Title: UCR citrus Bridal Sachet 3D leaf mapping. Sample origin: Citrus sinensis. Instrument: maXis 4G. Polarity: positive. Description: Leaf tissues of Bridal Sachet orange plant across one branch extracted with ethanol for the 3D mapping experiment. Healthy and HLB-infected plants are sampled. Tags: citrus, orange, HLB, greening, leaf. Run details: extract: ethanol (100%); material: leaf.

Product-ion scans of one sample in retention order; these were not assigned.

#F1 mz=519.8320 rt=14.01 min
above 50% of base peak: 89.0554,133.0853,177.1122,190.9016,216.9225,503.3078,508.8374,509.3370,517.3526,519.8337
10-50%: 166.0907,221.1380,453.2795,455.7491

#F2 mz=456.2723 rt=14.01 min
above 50% of base peak: 456.2701
below 10%: 89.0565,144.0684,150.0610,225.1139,232.1232,257.1382,326.2167,393.2144,435.2209,445.7793,454.2156,454.2902,454.7446

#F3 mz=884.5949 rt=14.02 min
above 50% of base peak: 884.5978
10-50%: 89.0550,233.1916,713.4447,714.4473,757.4722
below 10%: 133.0831,147.0744,149.0984,277.2153,331.1774,581.3659,867.5421,868.5797

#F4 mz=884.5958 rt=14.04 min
above 50% of base peak: 884.5963
10-50%: 133.0841,233.1906,277.2166,713.4498,714.4500
below 10%: 89.0556,121.0599,131.0697,177.1083,278.2286,311.3047,757.4735,867.5721

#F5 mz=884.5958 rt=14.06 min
above 50% of base peak: 884.5933
10-50%: 121.0622,133.0817,233.1902,713.4393,714.4384,757.4626
below 10%: 87.0383,89.0530,177.1058,277.2343,715.4451,867.5726,868.5771

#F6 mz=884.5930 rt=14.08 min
above 50% of base peak: 884.5934
10-50%: 89.0552,133.0830,233.1900,713.4463,714.4481
below 10%: 87.0411,121.0623,177.1085,277.2169,625.3899,757.4761,867.5586,868.5609

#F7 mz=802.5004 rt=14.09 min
above 50% of base peak: 802.4983
below 10%: 227.1251,232.0899,375.1998,391.1943,463.2456,507.2792,567.3011,669.4136,670.4150,730.4047,781.5144,798.5428,799.5450

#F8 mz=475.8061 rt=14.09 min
above 50% of base peak: 89.0561,113.1290,233.1928,459.2818,467.2881
10-50%: 87.0420,133.0824,188.1032,221.1363,282.6868,411.2299,411.7344,467.7964,473.3297

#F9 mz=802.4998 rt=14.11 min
above 50% of base peak: 802.4983
below 10%: 155.0637,199.0964,287.1422,375.2049,391.1982,551.3003,567.2896,669.4159,670.4122,729.4002,730.3912,798.5410,799.5380

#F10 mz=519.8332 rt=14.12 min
above 50% of base peak: 89.0542,175.0956,177.1085,199.1207,254.1473,449.2857,503.3038,511.3191,517.3498
10-50%: 133.0826,221.1255,274.1671,295.6836,453.2916

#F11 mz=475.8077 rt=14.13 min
above 50% of base peak: 89.0558,113.1278,133.0827,177.1050,277.2167,408.7558,411.2289,459.2856
10-50%: 166.0997,233.1836,316.1784,451.2109,467.2832,473.3291

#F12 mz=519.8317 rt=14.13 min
above 50% of base peak: 89.0539,133.0834,166.0906,221.1363,276.1577,503.2971,519.8277
10-50%: 243.1511,314.6709,453.2799,455.2599,455.7524,508.8408,509.3430

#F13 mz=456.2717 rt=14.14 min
above 50% of base peak: 456.2704
below 10%: 163.1060,166.0940,177.0993,278.2227,326.2097,327.0260,347.1848,348.7312,389.2170,407.1909,407.2244,445.2700,454.2221

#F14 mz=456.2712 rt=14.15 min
above 50% of base peak: 456.2738
10-50%: 89.0546,177.1115,389.2189
below 10%: 133.0822,166.0899,188.1006,254.1530,318.2195,326.2230,381.1586,445.2688,454.2291,454.3044

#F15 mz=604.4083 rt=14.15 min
above 50% of base peak: 604.4102
10-50%: 79.0352,121.0616,134.0861,165.0870,177.1182,199.0698,233.1871,250.1429,277.2056,277.2327,447.2623,537.3412,596.8922

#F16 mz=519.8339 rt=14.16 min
above 50% of base peak: 89.0562,121.0703,133.0843,134.0872,276.1534,452.7695,503.3103
10-50%: 113.1279,175.0977,233.1879,277.2138,451.2383,511.3185,511.8194

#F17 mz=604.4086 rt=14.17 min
above 50% of base peak: 604.4082
10-50%: 233.2023,537.3367
below 10%: 134.0907,149.0989,177.1247,216.0935,260.8177,353.2201,388.9683,500.3011,538.3412,601.3669,602.8655

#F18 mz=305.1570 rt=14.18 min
above 50% of base peak: 305.1598
below 10%: 91.0515,107.9599,169.0731,212.2363,233.1127,247.0889,277.1588,303.1378,303.1964

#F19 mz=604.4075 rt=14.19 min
above 50% of base peak: 537.3454,604.4107
10-50%: 231.1655,233.1902,238.9984,247.2070,277.2153,359.1666,437.2385,515.3809,522.7996
below 10%: 347.2335,516.2779,601.5718

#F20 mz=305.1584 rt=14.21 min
above 50% of base peak: 305.1579
below 10%: 80.9418,91.0508,231.0837,303.1068,303.1436,303.3182

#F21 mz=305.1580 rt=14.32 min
above 50% of base peak: 305.1586
10-50%: 303.1409
below 10%: 91.0495,114.0597,132.9772,216.9016

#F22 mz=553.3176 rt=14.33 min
above 50% of base peak: 553.3180
10-50%: 551.3256
below 10%: 89.0641,90.9741,169.0780,216.9294,226.9575,482.2753,493.3249,522.3201,550.3667,550.4684,550.6339,551.6387

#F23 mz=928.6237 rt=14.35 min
above 50% of base peak: 928.6227
10-50%: 233.1917,277.2172,626.3917,670.4384,757.4776,758.4774,911.5938
below 10%: 331.1622,421.2273,625.3966,759.4819,801.4778,845.5310

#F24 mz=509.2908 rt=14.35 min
above 50% of base peak: 509.2899
10-50%: 507.2943
below 10%: 80.9430,89.0575,133.0820,166.0865,216.9350,236.9786,278.2136,347.7532,377.1421,450.2775,478.2956,478.7698

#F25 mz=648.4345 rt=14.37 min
above 50% of base peak: 648.4351
10-50%: 122.0660,133.0839,221.1370,233.1882,286.8626,581.3640,582.3751
below 10%: 158.9579,215.1490,320.7176,321.2351,521.0566,646.3788

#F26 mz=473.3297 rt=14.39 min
above 50% of base peak: 89.0552,210.1165,359.2098,411.2304
10-50%: 121.0629,165.0953,233.1931,277.2181,315.1860,321.2328,459.2794,460.2984,467.7861,471.3302

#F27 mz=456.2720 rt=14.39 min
above 50% of base peak: 456.2693
10-50%: 166.0894,210.1101
below 10%: 93.0761,152.9644,157.0470,188.0987,232.1269,277.2159,304.1981,389.7100,441.2753,445.2892,451.2305

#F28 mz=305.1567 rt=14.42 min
above 50% of base peak: 305.1585
10-50%: 303.1468
below 10%: 92.9769,198.9584,212.2269,235.9076,262.1553,303.2029

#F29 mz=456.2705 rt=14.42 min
above 50% of base peak: 456.2728
10-50%: 210.1168,232.1273,304.1941,389.2249,451.2320
below 10%: 131.0835,158.9668,235.1973,259.2071,309.1671,331.1701,343.2211,445.2850

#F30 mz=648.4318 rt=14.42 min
above 50% of base peak: 648.4369
10-50%: 89.0549,216.9217,233.1894,277.2049,329.0686,581.3608,582.3755,645.3685
below 10%: 149.0939,275.2409,277.2455,342.8125,583.3458

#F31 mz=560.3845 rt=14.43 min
above 50% of base peak: 560.3820
10-50%: 89.0580,121.0604,177.1107,233.1903,277.2142,448.2588
below 10%: 163.1157,274.1756,447.2668,493.3146,515.3682,547.3363,553.8802

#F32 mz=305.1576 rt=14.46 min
above 50% of base peak: 305.1558
below 10%: 168.9898,171.0337,221.1394,231.0990,236.9814,246.9934,303.1378

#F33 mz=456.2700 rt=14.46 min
above 50% of base peak: 456.2686
10-50%: 389.2163,389.7197,445.2696
below 10%: 144.0746,210.1162,216.0947,237.1270,259.1150,278.2200,385.9690,407.2159,451.2554,454.3017

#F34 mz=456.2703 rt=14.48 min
above 50% of base peak: 456.2692
10-50%: 389.2124,445.2757
below 10%: 89.0565,144.0746,166.0922,174.0107,177.1096,197.1099,216.9299,346.1730,407.1859,453.2079,454.2892

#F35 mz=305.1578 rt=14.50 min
above 50% of base peak: 305.1565
below 10%: 90.9720,91.0516,191.0129,303.1021,303.1422,303.3088

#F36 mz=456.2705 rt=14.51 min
above 50% of base peak: 456.2716
10-50%: 166.0896,389.2127,445.2782
below 10%: 90.9738,121.0650,133.0872,144.0773,199.0941,232.1256,252.9675,265.1637,453.3059,453.7985

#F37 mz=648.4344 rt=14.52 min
above 50% of base peak: 648.4374
10-50%: 89.0574,163.1126,233.1903,277.2170,581.3661,583.3663,635.3948,644.3843,646.3915
below 10%: 135.0811,177.1161,216.9228,516.2881

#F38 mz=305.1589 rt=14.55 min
above 50% of base peak: 305.1587
below 10%: 91.0522,165.0777,169.0173,169.0405,212.2387,245.1063,287.2266,303.1445

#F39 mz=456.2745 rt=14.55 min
above 50% of base peak: 456.2707
10-50%: 389.2220
below 10%: 133.0924,144.0733,165.0916,216.9226,232.1300,233.1915,254.1430,287.1463,304.1931,314.1707,348.2219,445.2822

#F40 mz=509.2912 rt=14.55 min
above 50% of base peak: 509.2926
10-50%: 89.0567,507.3018
below 10%: 133.0806,218.9191,243.1517,276.0896,305.1568,321.2402,377.0325,482.2681,483.2691,494.3292,505.3091

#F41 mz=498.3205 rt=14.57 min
above 50% of base peak: 495.3187
10-50%: 89.0542,158.9632,177.1126,226.9511,277.2214,433.7502,494.3193,496.3240
below 10%: 90.9730,166.0916,210.1210,433.2445,486.8299

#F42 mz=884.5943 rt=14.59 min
above 50% of base peak: 884.5926
10-50%: 233.1906,277.2171,867.5666
below 10%: 87.0385,121.0613,133.0797,150.0682,158.9599,165.0873,226.9519,234.1955,311.2969,868.5663

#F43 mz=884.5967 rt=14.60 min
above 50% of base peak: 884.5951
10-50%: 89.0555,226.9517,233.1921,277.2185
below 10%: 133.0845,147.0771,158.9673,177.1063,177.1301,200.9517,278.2211,867.5706,868.5673

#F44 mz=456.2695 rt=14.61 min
above 50% of base peak: 456.2699
10-50%: 89.0545,188.1045,326.2105,389.2167
below 10%: 90.9742,121.0628,133.0839,166.0927,215.0880,232.1266,259.1107,408.2107,447.2497

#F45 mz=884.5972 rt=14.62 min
above 50% of base peak: 884.5955
10-50%: 89.0552,133.0842,233.1937,277.2160,867.5572
below 10%: 147.0801,149.0961,158.9622,177.1152,200.9494,226.9511,278.2202,430.9162

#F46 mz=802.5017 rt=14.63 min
above 50% of base peak: 802.5050
10-50%: 798.5380
below 10%: 133.0832,158.9631,226.9520,233.1942,278.2236,287.1428,375.1962,463.2571,551.2954,567.2986,781.5286,799.5522

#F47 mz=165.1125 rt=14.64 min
above 50% of base peak: 107.0572,165.1108
10-50%: 124.0827,148.0866
below 10%: 93.0649,109.0615,123.0867,125.0613,147.0873,149.0816

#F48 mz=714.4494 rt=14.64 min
above 50% of base peak: 714.4510
below 10%: 199.0942,226.9556,232.0873,259.2112,262.1030,278.2156,331.1709,463.2475,641.3488,710.4851,711.4368,711.4898,712.3454

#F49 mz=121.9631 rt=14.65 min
above 50% of base peak: 121.9642
below 10%: 120.9594,122.0837

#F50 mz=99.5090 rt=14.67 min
above 50% of base peak: 97.0054
10-50%: 88.0014,98.0031
below 10%: 89.9300

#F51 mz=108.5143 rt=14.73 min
above 50% of base peak: 86.9991,96.0048
10-50%: 86.0015,87.0279,95.0068
below 10%: 77.9938,84.0043,88.9263,94.0113,99.0059,105.0102,106.0122

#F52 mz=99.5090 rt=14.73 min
above 50% of base peak: 87.9986,97.0059
10-50%: 77.9932,87.0010,88.0220,90.9425,96.0052,98.0030
below 10%: 94.9388,96.9495

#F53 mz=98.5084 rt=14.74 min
above 50% of base peak: 86.9997,96.0057
10-50%: 97.0061
below 10%: 77.9991,82.9948,86.0064,88.0053,88.0166,90.9437,96.0724

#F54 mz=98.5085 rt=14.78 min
above 50% of base peak: 87.0001,96.0051
10-50%: 97.0070
below 10%: 77.9968,86.0024,86.8820,90.9476,95.0085

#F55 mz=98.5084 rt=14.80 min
above 50% of base peak: 86.9997,96.0058
10-50%: 86.0004,97.0057
below 10%: 77.9934,80.9690,82.9910,87.0244,88.0034,89.9340,90.9424

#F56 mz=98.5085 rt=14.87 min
above 50% of base peak: 86.9998,96.0057
below 10%: 77.9952,88.9888,90.9432,96.0342

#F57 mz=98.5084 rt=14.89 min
above 50% of base peak: 87.0002,96.0058
below 10%: 77.9972,86.0041,95.0090,97.0079

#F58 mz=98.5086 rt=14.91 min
above 50% of base peak: 86.9998,96.0059
below 10%: 77.9942,87.0742,88.0033,90.9406,95.0070,97.0059

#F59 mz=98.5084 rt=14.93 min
above 50% of base peak: 86.9995,96.0055
below 10%: 77.9871,90.9412,97.0064

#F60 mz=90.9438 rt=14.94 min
above 50% of base peak: 86.9998
10-50%: 90.9437
below 10%: 77.9942,88.0004,88.9972

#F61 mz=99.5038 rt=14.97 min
above 50% of base peak: 87.0007,96.0055
10-50%: 90.9453
below 10%: 77.9943,82.9923,86.8898,95.0035

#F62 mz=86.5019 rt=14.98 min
above 50% of base peak: 77.9957
10-50%: 79.0187

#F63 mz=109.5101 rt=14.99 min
above 50% of base peak: 87.0003,96.0059
10-50%: 90.9451,99.9443
below 10%: 77.9932,81.9330,97.0101,97.9467,98.0094

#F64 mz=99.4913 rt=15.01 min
above 50% of base peak: 86.9992,96.0075
10-50%: 77.9952,82.9923,90.9440
below 10%: 97.0050

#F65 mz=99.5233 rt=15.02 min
above 50% of base peak: 86.9999,96.0045
10-50%: 75.9394,77.9950,90.9314,90.9455,98.0058
below 10%: 87.9994,96.1233
